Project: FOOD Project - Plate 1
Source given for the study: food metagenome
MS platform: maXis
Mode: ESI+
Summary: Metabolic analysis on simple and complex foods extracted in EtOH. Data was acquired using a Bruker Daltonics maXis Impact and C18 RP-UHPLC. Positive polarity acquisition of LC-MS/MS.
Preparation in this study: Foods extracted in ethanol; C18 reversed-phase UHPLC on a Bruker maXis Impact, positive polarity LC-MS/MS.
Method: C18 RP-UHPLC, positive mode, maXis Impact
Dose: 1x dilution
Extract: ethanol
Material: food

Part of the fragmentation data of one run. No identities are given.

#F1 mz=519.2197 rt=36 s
[160.0763, 999], [161.0794, 124], [177.1031, 113]

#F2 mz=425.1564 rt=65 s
[188.0711, 999], [205.0977, 241], [146.0604, 209], [189.0743, 133], [159.0924, 50], [144.0812, 47], [206.1011, 32], [147.0637, 21]

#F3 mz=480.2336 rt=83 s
[144.0808, 999], [145.0838, 117], [161.1084, 106], [266.1034, 82], [158.0826, 75], [302.1217, 36], [478.2849, 36], [284.1138, 30], [120.0801, 26], [187.1068, 23]

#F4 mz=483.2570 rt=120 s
[110.0714, 999], [253.0938, 969], [181.1099, 225], [334.1528, 220], [483.2576, 215], [352.1635, 144], [254.0953, 108], [136.0845, 96], [187.1112, 79], [235.0825, 69]

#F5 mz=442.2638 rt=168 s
[272.1597, 999], [175.1073, 846], [158.0809, 431], [255.1333, 143], [273.1627, 141], [143.1176, 124], [70.0653, 81], [176.1105, 76], [159.0840, 37], [171.1126, 22]

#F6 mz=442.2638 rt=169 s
[272.1592, 999], [175.1072, 996], [158.0808, 580], [255.1329, 150], [143.1174, 147], [273.1620, 144], [70.0654, 125], [176.1102, 83], [159.0838, 49], [136.0748, 46]

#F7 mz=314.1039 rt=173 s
[161.0592, 999], [133.0642, 470], [193.0851, 218], [105.0694, 192], [162.0627, 97], [143.0591, 55], [115.0537, 47], [134.0676, 43], [194.0886, 23], [103.0536, 21]

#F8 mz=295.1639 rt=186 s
[120.0800, 999], [148.0961, 174], [130.0858, 133], [103.0535, 74], [121.0832, 66], [110.0702, 63], [74.0598, 48], [129.1018, 41], [86.0955, 37], [158.0812, 36]

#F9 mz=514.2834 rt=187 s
[169.1326, 999], [197.1275, 520], [314.2058, 313], [173.0911, 186], [217.1537, 183], [201.0860, 160], [70.0651, 140], [170.1359, 111], [298.1377, 96], [102.0544, 78]

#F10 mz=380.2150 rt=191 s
[136.0748, 999], [120.0801, 211], [235.1425, 147], [137.0777, 92], [133.0637, 72], [110.0704, 65], [119.0486, 49], [72.0809, 39], [118.0861, 34], [129.1012, 31]

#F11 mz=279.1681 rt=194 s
[120.0798, 999], [86.0959, 556], [166.0849, 115], [121.0825, 92], [103.0536, 67], [262.1202, 56], [178.0884, 52], [161.0628, 36], [104.0536, 34], [110.0706, 32]

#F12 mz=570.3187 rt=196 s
[183.1479, 999], [328.2206, 624], [211.1423, 606], [132.0754, 502], [243.1068, 486], [226.0804, 206], [231.1684, 191], [340.1582, 156], [329.2235, 134], [184.1503, 117]

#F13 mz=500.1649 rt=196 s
[161.0585, 999], [193.0842, 303], [133.0635, 246], [179.0469, 155], [162.0617, 113], [162.0207, 102], [308.0883, 98], [105.0689, 78], [233.0571, 62], [194.0877, 37]

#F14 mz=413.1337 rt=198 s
[131.0480, 999], [163.0742, 200], [103.0534, 120], [132.0514, 101], [251.0677, 98], [122.0258, 62], [130.0488, 60], [234.0412, 36], [188.0361, 26], [164.0774, 22]

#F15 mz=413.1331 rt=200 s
[131.0478, 999], [163.0739, 185], [103.0531, 120], [132.0510, 101], [251.0674, 83], [122.0258, 63], [130.0485, 55], [234.0413, 34], [169.1318, 25], [188.0355, 22]

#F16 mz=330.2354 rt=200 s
[86.0956, 999], [185.1632, 173], [199.1789, 158], [217.1527, 107], [72.0804, 70], [118.0850, 62], [87.0990, 50], [213.1581, 23], [69.0703, 22]

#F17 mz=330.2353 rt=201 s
[86.0956, 999], [159.1115, 343], [185.1630, 189], [72.0803, 152], [199.1788, 144], [217.1526, 119], [146.1162, 95], [118.0847, 58], [120.0791, 53], [87.0987, 51]

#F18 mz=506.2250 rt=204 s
[173.1268, 999], [86.0958, 261], [159.0903, 194], [274.1159, 188], [136.0745, 122], [174.1300, 113], [201.1216, 99], [128.1057, 89], [120.0793, 69], [132.0797, 68]

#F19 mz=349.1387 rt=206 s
[120.0795, 999], [158.0796, 358], [104.0517, 207], [191.1155, 178], [176.0897, 150], [84.0429, 145], [86.0957, 141], [102.0539, 137], [121.0824, 99], [146.0619, 93]

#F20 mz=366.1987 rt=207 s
[120.0795, 999], [207.1111, 583], [162.0901, 216], [136.0739, 153], [110.0699, 153], [144.0786, 126], [86.0956, 111], [129.1005, 111], [70.0656, 96], [208.1097, 91]

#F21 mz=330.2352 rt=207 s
[86.0957, 999], [257.1835, 257], [176.0816, 251], [199.1787, 203], [70.0649, 199], [160.1317, 131], [207.0999, 129], [217.1526, 119], [141.1009, 100], [120.0798, 80]

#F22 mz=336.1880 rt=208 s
[120.0795, 999], [137.0584, 144], [177.1007, 136], [172.0743, 101], [160.0745, 90], [322.1411, 88], [86.0955, 82], [131.0476, 79], [121.0829, 76], [103.0527, 53]

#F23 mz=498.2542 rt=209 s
[177.0528, 999], [234.1102, 570], [322.2093, 364], [498.2550, 362], [145.0269, 208], [178.0563, 123], [235.1131, 92], [305.1831, 84], [323.2123, 74], [248.1256, 52]

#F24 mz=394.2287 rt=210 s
[120.0794, 999], [235.1051, 333], [86.0957, 233], [136.0745, 229], [175.0850, 118], [233.1629, 114], [130.0635, 90], [121.0829, 83], [190.0837, 74], [134.0794, 59]

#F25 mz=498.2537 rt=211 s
[177.0527, 999], [234.1099, 451], [322.2089, 339], [498.2539, 294], [145.0268, 221], [178.0562, 119], [235.1130, 74], [305.1826, 73], [323.2122, 69], [248.1251, 57]

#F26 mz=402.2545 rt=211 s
[86.0957, 999], [176.0895, 593], [158.0797, 524], [199.1783, 475], [157.1320, 225], [185.1267, 134], [159.0875, 108], [102.0542, 105], [289.1730, 96], [217.1523, 80]

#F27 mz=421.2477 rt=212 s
[216.1205, 999], [337.2087, 739], [120.0796, 594], [150.0899, 434], [198.1110, 338], [160.1314, 246], [385.2293, 217], [263.1725, 207], [86.0951, 186], [180.0999, 179]

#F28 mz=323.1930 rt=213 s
[136.0740, 999], [193.0839, 262], [210.1108, 203], [151.0738, 193], [86.0958, 189], [137.0783, 90], [120.0789, 84], [177.0526, 81], [119.0474, 79], [184.1046, 45]

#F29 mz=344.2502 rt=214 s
[86.0955, 999], [199.1783, 322], [231.1679, 101], [118.0850, 59], [87.0988, 50], [120.0791, 48], [129.1002, 43], [227.1723, 33], [200.1807, 30], [84.0797, 28]

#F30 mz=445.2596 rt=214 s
[201.1211, 999], [86.0954, 538], [263.1362, 407], [141.1005, 311], [183.1472, 265], [169.0958, 256], [157.1320, 253], [70.0651, 216], [136.0741, 205], [120.0791, 187]
